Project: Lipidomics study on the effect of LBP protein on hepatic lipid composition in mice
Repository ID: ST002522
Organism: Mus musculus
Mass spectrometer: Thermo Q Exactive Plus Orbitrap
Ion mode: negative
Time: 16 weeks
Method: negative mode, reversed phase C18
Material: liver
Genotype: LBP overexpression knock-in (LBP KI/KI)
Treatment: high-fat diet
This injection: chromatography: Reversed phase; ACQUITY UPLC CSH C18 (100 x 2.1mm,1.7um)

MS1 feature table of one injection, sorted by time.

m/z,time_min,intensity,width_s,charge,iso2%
314.2397,9.62,7.3e4,32,-,-
1562.8040,9.62,5.0e4,6,-,-
213.6472,9.62,4.6e4,6,-,-
243.0603,9.62,4.1e4,8,-,-
266.0188,9.62,3.5e4,8,-,-
1494.8201,9.64,1.8e5,6,1,37
798.4774,9.64,1.6e5,7,1,48
866.4629,9.64,9.5e4,8,-,-
903.5130,9.64,6.7e4,11,-,-
825.4955,9.64,6.5e4,6,-,-
312.2241,9.64,4.9e4,21,-,-
257.2102,9.64,4.6e4,32,-,-
460.3275,9.64,4.4e4,14,-,-
236.0133,9.64,3.8e4,11,-,-
273.1324,9.64,3.7e4,11,-,-
231.1221,9.64,3.6e4,10,-,-
870.4767,9.66,1.5e5,6,1,-
858.5210,9.66,1.4e5,8,-,-
1012.4685,9.66,1.4e5,7,1,-
938.4646,9.66,1.2e5,6,-,-
886.4501,9.66,1.2e5,7,-,-
866.5869,9.66,1.2e5,6,-,-
824.4801,9.66,8.5e4,11,-,-
954.4365,9.66,8.2e4,6,-,-
892.4682,9.66,7.7e4,6,1,-
457.3142,9.66,7.6e4,21,-,-
1006.4518,9.66,6.9e4,6,-,-
1080.4539,9.66,6.4e4,6,-,-
372.8989,9.66,6.1e4,21,-,-
371.8987,9.66,5.4e4,12,-,-
840.5144,9.66,5.4e4,7,-,-
239.1269,9.66,5.4e4,36,-,-
1074.4392,9.66,4.5e4,6,-,-
895.5467,9.66,4.3e4,10,-,-
462.8753,9.68,2.0e5,15,-,-
367.9039,9.68,1.9e5,31,-,-
258.9140,9.68,1.7e5,17,-,-
559.4694,9.68,1.6e5,48,-,-
320.8842,9.68,1.5e5,19,-,-
299.9169,9.68,1.3e5,33,-,-
388.8714,9.68,9.4e4,17,-,-
435.8911,9.68,6.9e4,29,-,-
402.8824,9.68,6.1e4,31,-,-
400.9068,9.68,5.3e4,12,-,-
316.8725,9.68,4.8e4,8,-,-
514.8898,9.71,2.5e5,11,-,-
558.4619,9.71,1.6e5,7,-,-
226.9641,9.71,1.3e5,39,-,-
530.8623,9.71,1.2e5,11,-,-
436.8747,9.71,9.2e4,10,-,-
384.8594,9.71,8.9e4,11,-,-
598.8507,9.71,8.6e4,10,-,-
524.8451,9.71,7.2e4,11,-,-
508.8728,9.71,7.0e4,14,-,-
970.4944,9.71,6.9e4,10,-,-
439.8855,9.71,6.2e4,14,-,-
215.0237,9.71,5.9e4,6,-,-
316.8850,9.71,5.2e4,11,-,-
536.8805,9.71,4.2e4,8,-,-
390.8896,9.71,4.2e4,10,-,-
576.8601,9.71,4.1e4,13,-,-
424.9081,9.71,3.9e4,10,-,-
444.8883,9.71,3.6e4,12,-,-
520.9067,9.73,1.8e5,10,-,-
276.7972,9.73,1.3e5,10,-,-
362.9385,9.73,1.2e5,22,-,-
745.4798,9.73,1.1e5,17,1,-
368.8870,9.73,9.1e4,14,-,-
442.8913,9.73,8.1e4,11,-,-
374.9040,9.73,7.8e4,10,-,-
650.8647,9.73,7.2e4,11,-,-
1223.7554,9.73,6.7e4,6,-,-
938.5336,9.73,6.4e4,13,-,-
504.8621,9.73,6.2e4,8,-,-
592.8339,9.73,4.9e4,13,-,-
317.9491,9.73,4.1e4,8,-,-
640.8378,9.73,4.0e4,6,-,-
325.8601,9.73,3.9e4,11,-,-
336.9391,9.73,3.8e4,12,-,-
748.5248,9.75,2.6e5,6,1,-
247.8079,9.75,1.4e5,12,-,-
304.9121,9.75,1.2e5,28,-,-
582.8776,9.75,1.2e5,10,-,-
588.8943,9.75,1.1e5,11,-,-
824.5408,9.75,1.1e5,10,1,-
238.9298,9.75,8.4e4,12,-,-
468.8936,9.75,7.3e4,13,-,-
440.8857,9.75,7.3e4,15,-,-
786.5619,9.75,7.2e4,7,-,-
288.9344,9.75,7.0e4,29,-,-
249.8060,9.75,6.5e4,14,-,-
262.8778,9.75,5.9e4,11,-,-
380.7116,9.75,5.7e4,7,-,-
510.8782,9.75,5.7e4,8,-,-
656.8816,9.75,5.2e4,7,-,-
332.9195,9.75,4.3e4,11,-,-
446.9030,9.78,2.6e5,15,-,-
211.8808,9.78,1.3e5,14,-,-
215.0305,9.78,4.9e4,14,-,-
300.8998,9.78,4.6e4,13,-,-
308.9141,9.78,4.2e4,7,-,-
219.8435,9.78,3.7e4,11,-,-
255.1947,9.78,3.7e4,26,-,-
901.4971,9.80,2.5e5,7,-,-
884.5593,9.80,2.4e5,7,-,-
981.5642,9.80,2.3e5,7,1,-
968.4814,9.80,2.0e5,7,-,-
699.4740,9.80,1.2e5,51,-,-
894.4767,9.80,1.1e5,6,1,-
1036.4678,9.80,9.6e4,7,-,-
952.5432,9.80,8.2e4,6,-,-
890.4644,9.80,7.8e4,4,-,-
962.4638,9.80,7.4e4,6,-,-
910.4489,9.80,7.0e4,10,-,-
267.1418,9.80,3.9e4,12,-,-
1023.5347,9.82,2.4e5,7,-,-
228.7968,9.82,5.9e4,11,-,-
560.4736,9.82,5.3e4,24,-,-
491.3561,9.85,2.9e5,41,1,-
856.5930,9.85,2.5e5,7,1,-
377.2702,9.85,1.5e5,15,1,-
923.5772,9.85,1.4e5,10,-,-
848.3139,9.85,1.2e5,6,-,-
361.1609,9.85,9.7e4,8,-,-
493.2388,9.85,9.3e4,21,-,-
227.0906,9.85,7.7e4,48,-,-
221.1529,9.85,5.5e4,25,-,-
257.9370,9.85,5.3e4,14,-,-
229.1790,9.85,4.8e4,11,-,-
346.0155,9.85,4.7e4,18,-,-
1076.5316,9.87,2.8e5,8,1,-
895.5763,9.87,2.5e5,7,-,-
1150.5345,9.87,2.3e5,10,1,-
1024.5207,9.87,2.3e5,8,-,-
1092.5019,9.87,2.2e5,4,1,-
930.5491,9.87,2.2e5,7,1,-
962.5479,9.87,2.1e5,7,1,-
960.4934,9.87,2.0e5,7,-,-
219.8975,9.87,1.9e5,6,-,-
1712.1728,9.87,1.8e5,6,1,89
1004.5323,9.87,1.8e5,8,1,43
219.6534,9.87,1.6e5,6,-,-
992.5654,9.87,1.5e5,6,-,-
294.1771,9.87,1.3e5,8,-,-
387.1119,9.87,1.2e5,68,-,-
443.2984,9.87,1.1e5,13,-,-
1072.5201,9.87,1.1e5,7,1,60
1030.5353,9.87,1.0e5,7,1,-
1026.5205,9.87,9.8e4,8,-,-
219.9041,9.87,9.1e4,6,-,-
1060.5532,9.87,8.7e4,7,-,-
344.1331,9.87,8.5e4,24,-,-
339.2516,9.87,7.9e4,14,-,-
239.9475,9.87,5.2e4,29,-,-
472.3328,9.87,5.0e4,28,-,-
243.0603,9.87,4.7e4,7,-,-
262.1358,9.87,4.0e4,13,-,-
210.9478,9.89,1.6e5,46,-,-
1218.5220,9.89,1.3e5,10,-,-
1144.5180,9.89,1.2e5,8,1,-
1160.4910,9.89,1.1e5,8,-,-
998.5330,9.89,9.7e4,6,-,-
1212.5022,9.89,9.2e4,7,-,-
1021.5222,9.89,8.0e4,11,-,-
255.1582,9.89,6.0e4,47,-,-
225.9582,9.89,5.8e4,21,-,-
1098.5237,9.89,5.6e4,7,-,-
228.1586,9.89,5.5e4,31,-,-
298.9999,9.89,5.4e4,28,-,-
289.1274,9.89,5.4e4,25,-,-
231.0029,9.89,4.4e4,15,-,-
208.0632,9.89,3.8e4,29,-,-
858.4824,9.92,3.0e5,7,1,-
301.5430,9.92,1.9e5,11,-,-
842.5863,9.92,1.5e5,11,-,-
858.5227,9.92,1.3e5,10,1,-
280.9362,9.92,9.0e4,48,-,-
335.8887,9.92,6.9e4,20,-,-
926.5122,9.92,6.8e4,13,-,-
271.1168,9.92,6.3e4,15,-,-
527.3556,9.92,4.8e4,13,-,-
513.3401,9.92,3.7e4,22,-,-
380.2692,9.92,3.5e4,15,-,-
223.0957,9.92,3.5e4,8,-,-
902.5089,9.94,1.6e5,6,1,-
788.5771,9.94,1.4e5,8,-,-
203.0583,9.94,9.9e4,39,-,-
970.4957,9.94,9.7e4,6,-,-
1038.4805,9.94,6.0e4,7,-,-
404.8792,9.94,4.7e4,26,-,-
281.1740,9.94,4.4e4,10,-,-
254.9371,9.94,4.3e4,24,-,-
820.5075,9.96,2.9e5,7,1,-
446.9028,9.96,2.2e5,11,-,-
816.5114,9.96,2.1e5,8,1,-
520.9067,9.96,1.9e5,8,-,-
888.4933,9.96,1.4e5,8,-,-
333.1331,9.96,1.2e5,36,-,-
306.9170,9.96,1.1e5,12,-,-
884.4983,9.96,1.1e5,7,-,-
